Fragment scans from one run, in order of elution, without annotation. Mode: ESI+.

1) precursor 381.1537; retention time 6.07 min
Strong: 201.090,215.106,229.122,243.100,257.116,261.112,285.111,289.108,303.122,317.103,321.135,331.118,349.134,381.156

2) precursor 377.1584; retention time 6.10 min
Strong: 211.111,239.106,243.100,253.122,271.096,271.132,285.112,299.128,317.104,317.141,345.142,359.149,377.163 | Medium: 257.115

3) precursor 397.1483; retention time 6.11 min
Strong: 59.049,189.090,217.085,231.101,245.116,259.095,273.112,287.090,301.106,305.104,319.117,347.112,365.123,397.145

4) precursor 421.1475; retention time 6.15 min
Strong: 421.145 | Medium: 227.106,255.100,269.116,283.132,297.111,301.106,315.121,329.102,343.118,361.128,375.143,389.123,403.135

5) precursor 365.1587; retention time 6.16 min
Strong: 189.090,199.111,213.090,227.105,231.100,259.096,259.132,273.113,287.127,305.140,333.102,333.140,347.149,365.164

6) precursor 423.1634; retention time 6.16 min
Strong: 211.111,239.107,243.101,257.115,285.112,313.106,317.138,327.122,331.118,345.133,363.148,373.128,391.144,423.168

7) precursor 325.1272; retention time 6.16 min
Strong: 159.080,161.095,173.095,177.090,187.074,201.090,205.085,219.100,233.079,247.095,265.103,275.091,279.121,293.102

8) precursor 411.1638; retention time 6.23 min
Strong: 109.064,141.091,173.095,245.115,255.101,273.111,287.126,301.106,315.121,319.117,333.132,379.142,393.157,411.169

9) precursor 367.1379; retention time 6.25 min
Strong: 173.096,201.090,215.105,229.085,229.121,243.100,247.094,261.111,267.185,271.095,275.092,289.106,307.118,335.115

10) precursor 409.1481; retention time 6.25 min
Strong: 243.100,257.115,271.096,303.123,313.107,331.116,345.137,349.129,377.123,409.145 | Medium: 257.080,285.111,317.102,359.109

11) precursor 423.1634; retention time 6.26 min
Strong: 215.106,243.100,257.116,285.111,299.126,313.105,317.137,327.121,331.117,345.133,363.148,373.128,391.143,405.155

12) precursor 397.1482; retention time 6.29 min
Strong: 215.106,217.085,231.101,259.096,273.111,277.107,287.091,301.106,305.102,319.117,337.128,347.111,365.122,397.144

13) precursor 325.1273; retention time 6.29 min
Strong: 159.080,163.075,173.095,177.090,187.075,191.106,201.090,205.085,219.100,233.079,247.094,265.106,293.098,325.124

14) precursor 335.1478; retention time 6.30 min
Strong: 173.095,187.111,201.090,215.106,229.085,229.121,243.100,257.117,275.091,275.128,289.142,303.129,317.140,335.150

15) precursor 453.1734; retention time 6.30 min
Strong: 297.111,315.121,329.138,343.116,357.133,361.128,375.146,403.139,421.156,435.167,453.178 | Medium: 255.101,269.116,301.106

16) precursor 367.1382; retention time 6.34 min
Strong: 159.080,189.091,201.090,215.105,219.099,229.085,243.100,247.095,261.110,275.090,289.106,307.118,317.101,335.112

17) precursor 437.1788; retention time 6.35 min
Strong: 86.096,243.099,281.116,299.127,313.142,327.121,331.116,341.138,359.108,359.152,377.120,387.147,405.120,405.168

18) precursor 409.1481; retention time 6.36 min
Strong: 215.107,243.100,271.096,285.111,331.116,345.138,349.129,377.124,409.144 | Medium: 257.116,303.123,359.111,377.170,391.131

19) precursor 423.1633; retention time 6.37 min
Strong: 239.105,243.100,257.117,285.111,299.127,303.123,327.122,331.118,345.133,359.108,363.147,373.128,391.141,405.152

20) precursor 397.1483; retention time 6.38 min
Strong: 213.091,215.106,231.101,245.116,259.095,273.111,287.091,301.106,305.104,319.117,337.126,347.108,365.122,397.145

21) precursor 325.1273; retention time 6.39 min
Strong: 159.080,163.075,173.095,177.090,187.075,191.106,201.091,205.085,219.100,233.079,247.094,265.107,293.102,325.123

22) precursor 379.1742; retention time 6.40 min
Strong: 213.090,227.106,231.100,241.085,255.101,259.096,273.111,287.127,301.106,301.142,319.118,347.114,361.166,379.177

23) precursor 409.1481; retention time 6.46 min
Strong: 243.100,257.116,271.096,285.111,289.106,299.090,303.122,313.106,331.116,349.128,377.121,409.142 | Medium: 359.109,391.130

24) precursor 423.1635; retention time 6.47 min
Strong: 257.115,271.096,285.111,299.127,303.122,317.137,327.122,331.117,345.132,363.146,373.127,391.142,405.153,423.167

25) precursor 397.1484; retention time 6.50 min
Strong: 203.106,213.090,215.106,217.085,231.101,241.086,245.117,259.095,273.111,287.090,301.106,319.117,347.111,365.122

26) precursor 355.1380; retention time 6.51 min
Strong: 175.075,189.090,203.069,203.106,217.085,231.101,245.079,249.109,259.095,263.087,277.106,305.101,323.110,355.133

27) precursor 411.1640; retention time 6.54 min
Strong: 213.090,227.106,231.101,255.101,273.111,287.091,301.106,315.121,319.117,333.133,361.128,379.141,393.154,411.167

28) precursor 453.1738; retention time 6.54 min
Strong: 227.107,241.121,255.101,269.115,283.096,297.110,301.106,315.121,357.132,361.125,375.142,403.138,421.155,453.179

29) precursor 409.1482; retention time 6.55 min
Strong: 243.102,257.116,271.095,285.111,289.107,331.116,331.154,349.128,377.120,391.132,409.143 | Medium: 271.131,317.102,377.172

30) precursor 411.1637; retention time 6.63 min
Strong: 59.049,231.100,245.116,259.096,273.111,287.127,301.106,315.121,319.117,333.133,351.144,361.127,379.139,411.168

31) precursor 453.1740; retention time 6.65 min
Strong: 227.106,243.100,255.100,269.115,287.127,297.112,301.107,315.122,343.117,357.131,375.144,403.136,421.152,453.177

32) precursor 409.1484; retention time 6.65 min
Strong: 215.106,229.086,243.101,257.116,271.094,271.129,285.109,289.104,303.120,331.114,331.152,349.125,359.108,377.119

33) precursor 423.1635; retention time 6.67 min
Strong: 243.100,257.115,285.111,299.127,303.122,313.106,327.121,331.117,345.132,363.144,373.125,391.137,405.150,423.167

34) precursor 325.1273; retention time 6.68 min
Strong: 159.080,173.095,177.090,187.075,191.106,201.090,205.084,215.070,219.100,233.079,247.095,265.103,293.103,325.123

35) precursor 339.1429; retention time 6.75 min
Strong: 159.080,173.095,191.106,201.091,205.085,215.105,219.100,233.115,247.094,261.110,279.124,289.107,307.119,339.140

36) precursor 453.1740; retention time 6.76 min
Strong: 241.121,255.100,273.112,297.111,301.106,315.121,329.138,343.116,361.129,375.143,393.158,403.135,421.157,453.181

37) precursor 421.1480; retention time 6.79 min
Strong: 241.121,255.099,269.116,283.096,283.132,297.111,301.107,315.122,329.138,343.117,343.154,361.126,389.119,389.169

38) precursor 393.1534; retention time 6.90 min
Strong: 273.111,287.126,315.121,333.132,393.150 | Medium: 213.090,227.106,241.086,241.121,255.101,269.116,301.105,361.127,375.140

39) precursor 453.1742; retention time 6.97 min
Strong: 213.091,255.101,269.116,273.112,297.110,315.121,329.137,343.115,361.127,375.143,403.136,421.150,435.166,453.179

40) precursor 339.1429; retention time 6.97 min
Strong: 173.096,191.106,201.090,205.085,215.106,219.100,229.085,233.116,247.095,261.111,279.122,289.106,307.117,339.141

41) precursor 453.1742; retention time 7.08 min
Strong: 255.101,269.116,283.096,287.126,297.110,301.105,315.121,329.137,343.116,357.131,375.142,403.135,421.151,453.177

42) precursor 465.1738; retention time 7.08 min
Strong: 465.170 | Medium: 253.121,285.111,299.127,309.110,327.122,341.138,345.133,355.116,359.148,373.126,387.141,405.154,433.148

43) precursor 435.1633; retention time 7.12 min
Strong: 357.132,435.161 | Medium: 227.107,255.100,269.116,283.099,283.132,297.111,311.126,315.121,343.117,375.142,385.122,403.136

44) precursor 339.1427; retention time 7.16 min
Strong: 159.080,173.095,177.090,191.106,201.090,215.106,219.100,229.085,233.116,247.095,261.111,279.123,307.118,339.140

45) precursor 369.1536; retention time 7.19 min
Strong: 167.055,175.075,189.090,203.106,217.085,231.101,245.116,249.109,259.096,273.111,277.107,291.122,319.116,337.129

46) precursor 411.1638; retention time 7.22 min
Strong: 213.091,227.106,231.100,245.116,255.101,259.095,273.111,287.126,301.105,319.116,333.132,351.144,379.137,411.161

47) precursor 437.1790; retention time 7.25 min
Strong: 253.121,257.116,271.131,281.116,285.111,299.127,313.143,327.121,341.137,345.133,359.148,387.141,405.157,419.168

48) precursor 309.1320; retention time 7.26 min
Strong: 189.090,203.106,231.101,249.110,309.130 | Medium: 133.101,147.080,161.095,175.075,175.111,217.085,217.121,235.095,277.105

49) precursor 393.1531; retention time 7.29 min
Strong: 227.106,241.121,255.100,255.137,273.111,287.127,301.106,315.121,333.133,361.125,393.151 | Medium: 213.091,269.116,315.158

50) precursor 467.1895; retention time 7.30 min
Strong: 227.106,255.101,269.116,283.131,297.111,311.126,329.137,339.121,357.133,371.149,375.142,389.161,435.172,467.193

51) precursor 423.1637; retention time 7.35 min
Strong: 257.116,285.111,345.131,391.135,423.161 | Medium: 243.101,271.095,299.126,303.121,313.105,317.137,331.116,363.143,373.123

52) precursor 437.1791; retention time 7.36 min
Strong: 253.122,271.132,281.116,285.111,299.126,313.106,313.142,327.121,341.137,345.133,359.147,377.161,405.157,419.170

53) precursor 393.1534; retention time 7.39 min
Strong: 227.106,255.099,269.115,273.110,287.125,301.104,315.120,333.130,361.126,393.149 | Medium: 213.091,241.121,245.116,255.137

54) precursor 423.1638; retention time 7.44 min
Strong: 243.102,257.117,285.112,299.127,303.122,313.106,331.117,345.133,363.144,391.135,423.160 | Medium: 215.106,271.096,317.138

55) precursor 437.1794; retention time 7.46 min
Strong: 253.122,257.116,285.111,299.127,327.121,341.137,345.133,359.148,377.161,405.157,437.185 | Medium: 211.111,271.132,387.142

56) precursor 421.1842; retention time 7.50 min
Strong: 227.106,241.121,283.132,287.127,297.147,311.127,315.121,329.138,343.153,361.126,389.114,389.165,403.174,421.187

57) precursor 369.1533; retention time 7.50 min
Strong: 167.055,189.090,203.106,217.085,231.100,245.116,249.110,259.095,273.111,277.106,291.121,319.116,337.126,369.159

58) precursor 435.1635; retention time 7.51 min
Strong: 435.159 | Medium: 227.106,255.100,269.116,297.110,297.147,311.126,315.120,329.136,343.116,357.129,357.171,375.141,403.132

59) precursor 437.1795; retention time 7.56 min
Strong: 253.122,257.116,271.097,281.116,285.111,299.126,313.142,317.137,327.122,331.154,345.132,359.148,387.141,405.155

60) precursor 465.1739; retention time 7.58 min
Strong: 465.171 | Medium: 239.108,267.103,267.136,299.126,313.105,327.125,327.154,341.137,355.116,359.147,373.124,387.140,433.140

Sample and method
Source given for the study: environmental samples
Preparation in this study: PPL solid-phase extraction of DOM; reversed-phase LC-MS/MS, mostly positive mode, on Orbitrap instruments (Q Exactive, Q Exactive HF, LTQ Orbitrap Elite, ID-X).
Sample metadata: extract: PPL solid-phase extraction; material: algae extract 45% in marine DOM; method: laboratory 16
Data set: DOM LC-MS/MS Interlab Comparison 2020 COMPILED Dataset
